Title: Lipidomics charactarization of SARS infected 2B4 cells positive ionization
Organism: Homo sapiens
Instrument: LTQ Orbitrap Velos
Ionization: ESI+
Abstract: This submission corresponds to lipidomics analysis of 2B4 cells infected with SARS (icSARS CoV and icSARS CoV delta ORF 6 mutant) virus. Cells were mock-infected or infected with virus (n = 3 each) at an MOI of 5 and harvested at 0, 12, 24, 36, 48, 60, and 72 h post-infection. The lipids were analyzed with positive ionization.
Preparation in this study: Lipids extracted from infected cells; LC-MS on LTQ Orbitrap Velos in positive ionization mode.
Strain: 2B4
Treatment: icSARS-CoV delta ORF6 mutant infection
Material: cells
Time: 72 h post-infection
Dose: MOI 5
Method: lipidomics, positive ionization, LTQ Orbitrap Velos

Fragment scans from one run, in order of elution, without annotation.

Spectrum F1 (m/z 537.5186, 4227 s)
Main peaks (25-100%): m/z 225.200 281.218 504.136 520.164 521.088
Other peaks (0-25%): m/z 113.135 123.131 127.156 137.175 141.139 155.202 169.114 179.205 183.180 226.081 235.288 239.271 263.297 282.191 283.131 299.319 481.396 491.584 495.483 501.568 505.079 519.157 522.069 528.822

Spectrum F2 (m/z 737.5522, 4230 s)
Main peaks (25-100%): m/z 263.205 591.673 613.672 663.500 719.699
Other peaks (0-25%): m/z 184.073 185.022 245.249 249.220 271.157 295.267 301.344 308.315 419.386 456.359 469.854 471.746 473.495 475.309 494.710 527.615 528.528 529.442 545.565 552.428 580.636 581.292 583.766 586.527 597.086 601.632 603.106 679.644 716.525 719.044 720.669

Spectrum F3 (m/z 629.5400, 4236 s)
Main peaks (25-100%): m/z 341.273 342.292 343.268 345.255
Other peaks (0-25%): m/z 144.982 159.140 163.117 173.216 175.187 185.101 189.205 191.200 203.246 217.192 265.259 267.234 269.334 271.212 273.298 289.282 299.269 327.347 339.284 346.290 347.391 361.300 395.365 555.551 573.529 611.560 612.618

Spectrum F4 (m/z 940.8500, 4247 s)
Main peaks (25-100%): m/z 923.874
Other peaks (0-25%): m/z 315.302 351.378 591.668 592.717 593.715 602.526 612.748 613.636 631.620 641.877 653.011 653.805 655.778 656.690 659.632 660.601 672.819 680.638 683.781 685.718 807.932 855.874 856.602 857.647 880.603 922.872

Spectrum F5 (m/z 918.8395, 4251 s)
Main peaks (25-100%): m/z 591.575 605.579 617.564 619.586 645.613 901.852 918.835
Other peaks (0-25%): m/z 563.575 577.539 589.639 603.541 631.670 633.695 647.581 782.677

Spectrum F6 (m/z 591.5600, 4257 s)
Main peaks (25-100%): m/z 253.264 265.174 289.245 291.352 307.287 308.311 309.331 335.371 574.453
Other peaks (0-25%): m/z 123.078 135.095 136.103 137.131 141.144 149.121 151.061 155.127 163.176 169.112 177.206 183.197 191.151 192.206 197.171 206.173 207.134 247.256 266.118 279.291 281.284 323.365 324.322 363.398 517.577 535.428 573.562

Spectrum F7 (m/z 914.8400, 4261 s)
Main peaks (25-100%): m/z 630.668 632.693 654.575 896.938 897.939
Other peaks (0-25%): m/z 283.063 283.926 285.145 289.278 351.366 370.380 393.444 448.500 533.693 566.597 567.585 601.385 607.576 608.555 610.333 615.565 616.750 627.688 628.538 629.851 631.533 640.584 641.751 642.768 653.597 655.753 659.645 672.595 686.625 855.635 869.134

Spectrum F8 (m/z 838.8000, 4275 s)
Main peaks (25-100%): m/z 551.619 564.591 565.574 653.586 821.833
Other peaks (0-25%): m/z 184.112 236.044 537.540 538.579 539.554 552.590 553.590 563.584 566.569 567.654 578.614 579.569 593.722 654.596 658.790 779.712 820.677

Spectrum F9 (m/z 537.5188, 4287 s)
Main peaks (25-100%): m/z 225.197 263.240 281.204 297.273 520.062 537.527
Other peaks (0-25%): m/z 99.098 113.074 123.130 125.101 127.089 137.137 141.143 151.164 155.106 165.101 169.109 179.210 183.153 207.246 221.224 239.204 257.219 282.218 283.101 309.363 481.395 504.113 505.145 518.572 521.137 528.862

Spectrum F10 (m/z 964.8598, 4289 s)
Main peaks (25-100%): m/z 619.687 947.884 964.863
Other peaks (0-25%): m/z 311.235 625.619 626.647 628.655 637.523 649.649 651.601 654.455 660.789 665.690 677.704 679.732 680.575 681.681 682.625 683.759 691.654 707.624 708.837 752.671 879.720 929.921 938.948 946.970

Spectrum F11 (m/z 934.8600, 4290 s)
Main peaks (25-100%): m/z 578.540 605.551 606.568 607.560 632.604 633.597 634.596 635.608 661.709 917.828
Other peaks (0-25%): m/z 550.595 551.598 577.528 579.536 603.629 604.562 608.243 631.652 659.704 660.668 662.600 663.670 674.659 675.608 689.781 899.896

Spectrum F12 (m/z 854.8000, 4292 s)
Main peaks (25-100%): m/z 552.572 553.559 579.612 580.592 581.570
Other peaks (0-25%): m/z 551.560 582.274

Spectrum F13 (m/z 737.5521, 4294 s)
Main peaks (25-100%): m/z 263.209 475.340 613.716 663.612
Other peaks (0-25%): m/z 184.021 185.131 186.147 211.111 227.067 245.236 265.164 301.369 319.264 322.294 379.187 419.354 425.202 440.414 455.243 473.460 497.594 519.323 527.712 537.551 583.602 597.764 601.678 619.747 625.881 676.358 677.433 678.752 705.384 719.454 720.477 729.532

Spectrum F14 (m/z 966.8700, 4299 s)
Main peaks (25-100%): m/z 620.644 949.892
Other peaks (0-25%): m/z 288.255 312.268 398.297 434.855 537.527 608.766 613.554 617.926 619.701 621.742 636.685 638.194 645.764 649.689 653.810 655.849 665.581 667.789 672.666 679.827 682.608 693.796 697.883 707.529 715.393 721.725 829.762 881.696 882.589 906.686 907.457 923.242 948.899 950.656

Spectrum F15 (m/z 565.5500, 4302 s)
Main peaks (25-100%): m/z 155.070 169.154 239.296 253.204 281.352 291.281 297.329 309.298 547.466
Other peaks (0-25%): m/z 123.093 125.080 127.070 137.130 141.165 183.213 183.975 197.194 211.176 225.213 263.252 283.149 299.124 307.291 308.360 310.357 313.310 327.271 341.398 427.306 504.971 509.303 519.428 523.599 530.502 548.499 557.037

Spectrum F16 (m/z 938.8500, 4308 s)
Main peaks (25-100%): m/z 593.638 656.638 678.612 921.938
Other peaks (0-25%): m/z 283.040 293.229 341.309 527.540 572.920 591.604 609.832 625.622 626.667 627.564 628.604 630.602 634.774 637.569 639.674 651.767 653.715 654.589 655.685 660.924 663.549 665.614 677.646 679.442 681.682 682.640 684.664 695.653 852.683 878.774 879.562 921.166

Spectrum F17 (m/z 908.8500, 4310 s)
Main peaks (25-100%): m/z 606.599 607.595 608.619 609.629 635.640
Other peaks (0-25%): m/z 551.639 552.626 553.615 577.563 578.561 579.576 580.574 581.581 605.593 633.647 634.637 649.557 663.633 891.871

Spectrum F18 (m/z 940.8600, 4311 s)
Main peaks (25-100%): m/z 923.888
Other peaks (0-25%): m/z 283.079 313.335 523.776 590.551 591.573 592.612 593.666 594.681 595.705 607.611 613.525 619.850 627.701 629.758 635.772 638.603 639.762 657.691 658.603 659.604 667.770 680.673 681.769 695.828 728.602 804.794 855.761 856.610 880.881 882.799 896.589 905.929 922.761 924.996 931.516

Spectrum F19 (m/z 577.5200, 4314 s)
Main peaks (25-100%): m/z 239.169 247.267 265.212 321.258
Other peaks (0-25%): m/z 121.099 123.096 135.021 137.034 149.162 151.132 163.070 165.154 177.150 179.158 219.235 221.178 237.153 277.310 289.282 293.337 295.266 297.299 303.259 307.274 309.261 313.240 323.292 341.352 503.538 521.535 559.555 569.063

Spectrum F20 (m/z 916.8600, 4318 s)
Main peaks (25-100%): m/z 603.606 617.570 899.746
Other peaks (0-25%): m/z 271.339 283.010 286.955 318.146 462.445 558.786 586.559 589.663 591.658 592.469 601.019 615.608 618.865 619.721 620.747 629.443 631.681 632.639 633.598 634.728 636.911 643.478 654.604 656.612 660.666 705.439 762.650 815.386 831.693 835.666 881.902 898.423 901.186

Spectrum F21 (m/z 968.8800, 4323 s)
Main peaks (25-100%): m/z 620.740 950.926 951.941 968.893
Other peaks (0-25%): m/z 311.098 340.092 351.146 386.233 576.776 600.570 619.749 621.724 623.645 628.368 630.799 631.570 641.633 655.656 659.491 663.968 665.728 670.736 679.693 685.633 694.780 708.787 709.694 744.745 778.457 782.750 817.665 841.040 841.947 883.641 909.374 910.615

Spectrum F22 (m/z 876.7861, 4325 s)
Main peaks (25-100%): m/z 577.554 603.552
Other peaks (0-25%): m/z 575.494 605.531 859.799

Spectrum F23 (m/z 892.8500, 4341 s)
Main peaks (25-100%): m/z 591.553 592.609 593.601 605.545 619.679 761.630 875.823
Other peaks (0-25%): m/z 283.108 563.618 564.551 565.558 577.535 578.578 579.578 594.589 604.551 606.674 607.572 610.621 611.682 613.512 617.564 618.692 621.670 633.748 636.629 639.626 707.703 756.569 760.667 791.618 808.724 836.693 850.716 875.097 876.792

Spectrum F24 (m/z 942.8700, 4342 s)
Main peaks (25-100%): m/z 925.963
Other peaks (0-25%): m/z 391.685 502.525 521.540 593.669 594.706 595.618 604.631 617.709 618.802 629.684 630.670 640.976 641.750 643.708 654.769 660.607 669.633 676.711 682.513 683.642 685.655 687.748 741.628 761.088 772.962 806.914 814.151 840.632 862.043 882.540 883.643 884.683 889.879 907.739 924.314

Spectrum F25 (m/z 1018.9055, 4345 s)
Main peaks (25-100%): m/z 673.689 1001.925
Other peaks (0-25%): m/z 311.288 565.431 635.579 649.801 674.575 719.758 731.694 735.631 736.706 931.670 933.623 934.737 973.467 984.084 1001.091

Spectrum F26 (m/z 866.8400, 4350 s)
Main peaks (25-100%): m/z 565.569 579.571 593.587
Other peaks (0-25%): m/z 551.557 566.582 567.654 592.589 607.702 782.700 849.847

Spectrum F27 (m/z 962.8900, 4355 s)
Main peaks (25-100%): m/z 577.573 578.553 579.566 606.585 607.570 661.630 662.671 663.673 688.683 689.720 945.951
Other peaks (0-25%): m/z 550.567 551.616 603.720 604.595 605.571 632.616 633.639 634.600 635.628 659.671 660.633 687.736 690.862 691.701 717.795 928.050 945.036

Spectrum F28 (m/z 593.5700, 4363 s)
Main peaks (25-100%): m/z 309.343 585.209 593.562
Other peaks (0-25%): m/z 135.115 141.131 155.141 156.142 183.198 184.186 211.160 225.236 239.210 253.292 254.321 255.289 263.301 265.320 267.336 291.324 292.338 297.286 307.357 310.287 311.378 317.368 319.391 323.301 324.368 325.282 327.394 336.333 453.402 549.576 563.306 575.650 576.785

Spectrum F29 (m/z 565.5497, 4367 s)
Main peaks (25-100%): m/z 169.191 253.211 281.238 291.264 297.256 309.282 565.558
Other peaks (0-25%): m/z 113.077 125.159 127.149 137.051 141.088 151.162 155.087 165.174 170.135 183.166 193.180 197.171 211.219 221.277 225.201 239.181 249.266 263.292 282.240 295.368 308.358 325.341 341.413 509.431 547.578 548.449 556.755

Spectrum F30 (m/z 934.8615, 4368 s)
Main peaks (25-100%): m/z 551.540 633.620 661.657
Other peaks (0-25%): m/z 523.595 549.514 577.529 579.549 605.614 607.651 635.646 662.347 689.694 917.955

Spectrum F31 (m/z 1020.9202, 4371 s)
Main peaks (25-100%): m/z 673.628 1003.953
Other peaks (0-25%): m/z 415.499 550.826 611.842 625.547 637.690 639.587 651.413 663.738 675.755 693.792 719.890 721.796 748.122 761.729 790.622 921.917 935.641 963.037 965.001 977.097 1003.073

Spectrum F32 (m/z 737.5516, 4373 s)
Main peaks (25-100%): m/z 184.129 245.182 263.250 475.313 554.599 591.638 601.612 613.664 663.625 719.849
Other peaks (0-25%): m/z 164.083 183.137 186.130 191.183 211.060 271.246 283.240 303.243 309.221 339.289 371.292 378.338 379.314 440.541 455.471 464.930 476.368 551.532 561.835 614.691 677.552 679.637 681.339 695.537 701.622 722.517

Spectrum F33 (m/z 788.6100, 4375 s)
Main peaks (25-100%): m/z 184.037 603.589
Other peaks (0-25%): m/z 185.152 647.649 729.459 745.512 770.606 771.637

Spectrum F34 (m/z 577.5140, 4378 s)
Main peaks (25-100%): m/z 265.219 577.518
Other peaks (0-25%): m/z 121.141 123.106 125.115 135.024 137.117 139.170 149.150 151.131 165.166 191.139 219.223 223.115 237.221 239.191 247.209 266.281 267.305 313.302 321.330 341.388 503.483 521.520 559.560 569.064

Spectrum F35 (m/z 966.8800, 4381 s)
Main peaks (25-100%): m/z 621.702 966.887
Other peaks (0-25%): m/z 316.844 529.587 576.354 591.443 598.441 601.667 602.695 619.777 622.326 623.176 630.598 638.748 649.617 650.546 652.796 653.628 654.688 657.780 665.893 681.614 682.759 683.590 684.715 710.603 711.570 712.940 784.596 805.458 830.592 846.450 881.713 908.769 949.960 950.644

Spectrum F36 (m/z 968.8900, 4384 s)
Main peaks (25-100%): m/z 621.820 622.752 623.812 640.403 669.774 951.927
Other peaks (0-25%): m/z 222.987 364.229 372.356 379.467 385.339 584.617 600.581 611.687 619.541 626.138 631.714 641.824 647.696 655.704 666.609 687.653 691.578 713.840 750.677 795.223 832.862 874.925 905.564 908.818 909.525 910.328 912.893 924.865 950.961 952.926

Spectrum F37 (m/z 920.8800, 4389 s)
Main peaks (25-100%): m/z 311.221 601.568 605.607 607.748 615.676 621.724 636.642 637.562 647.762 650.677 660.580 661.696 664.672 784.827 833.327 902.996 903.858
Other peaks (0-25%): m/z 255.176 280.191 304.912 575.357 593.560 619.556 645.915 649.865 665.570 674.722 686.244 738.691 782.763 785.527 835.680 847.209 849.496 873.073 901.406

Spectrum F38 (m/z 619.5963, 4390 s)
Main peaks (25-100%): m/z 345.345 363.357 391.400
Other peaks (0-25%): m/z 135.020 137.127 149.100 151.156 155.159 163.076 165.192 169.149 179.211 191.171 193.248 205.156 207.177 211.173 219.183 233.159 237.270 247.240 251.236 261.263 263.254 265.147 275.337 279.199 281.239 289.213 293.361 297.304 307.315 309.323 373.366 601.586 602.366

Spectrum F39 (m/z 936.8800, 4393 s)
Main peaks (25-100%): m/z 578.564 579.654 606.731 607.618 634.705 635.633 636.711 637.725 662.763 663.681 919.889 936.889
Other peaks (0-25%): m/z 283.019 286.895 550.597 551.614 552.648 553.542 577.473 580.644 581.555 605.589 608.688 609.753 633.690 638.473 653.589 654.776 655.762 661.831 664.670 665.752 675.967 676.636 677.718 681.774

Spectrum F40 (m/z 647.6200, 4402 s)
Main peaks (25-100%): m/z 373.410 391.392
Other peaks (0-25%): m/z 149.182 151.124 163.139 165.149 177.169 192.990 205.176 219.196 221.262 233.286 237.259 261.272 264.320 265.213 289.329 293.333 297.372 309.345 317.280 333.369 345.385 347.350 363.416 364.418 365.445 375.387 392.375 393.413 591.390 592.335 628.967 629.729 630.686 647.625
